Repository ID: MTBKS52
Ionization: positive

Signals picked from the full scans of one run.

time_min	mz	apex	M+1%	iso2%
3.52	259.106	2.4e1	-	-
3.53	111.984	1.8e1	-	-
3.53	112.962	1.5e1	-	-
3.55	127.073	5.8e1	-	-
3.55	379.062	3.1e1	-	-
3.56	457.111	6.2e1	-	-
3.56	594.796	5.8e1	-	-
3.56	117.090	4.8e1	-	-
3.56	356.187	1.5e1	-	-
3.56	530.250	1.2e1	-	-
3.58	491.106	1.7e1	-	-
3.59	158.004	2.5e1	-	-
3.59	245.183	3.5e1	-	-
3.61	597.141	4.9e1	-	-
3.62	614.141	5.2e1	-	-
3.62	681.063	4.6e1	-	-
3.62	609.099	4.6e1	-	-
3.62	635.059	4.5e1	-	-
3.62	634.556	2.7e1	-	-
3.63	427.155	4.8e1	-	-
3.63	603.124	4.4e1	-	-
3.63	130.159	3.0e1	-	-
3.63	584.825	3.0e1	-	-
3.63	611.120	2.2e1	-	-
3.63	683.069	1.7e1	-	-
3.64	436.176	4.7e1	-	-
3.64	619.093	2.0e1	-	-
3.64	693.080	6.5e1	50	-
3.64	495.295	6.2e1	-	-
3.64	349.262	4.4e1	-	-
3.65	391.083	1.4e1	-	-
3.66	112.013	1.6e1	-	-
3.68	727.205	4.8e1	-	-
3.68	295.160	4.6e1	-	-
3.68	845.174	2.3e1	-	-
3.69	293.114	6.2e1	-	-
3.69	128.952	4.6e1	-	-
3.69	444.214	4.4e1	-	-
3.69	452.173	4.0e1	-	-
3.70	158.004	2.5e1	-	-
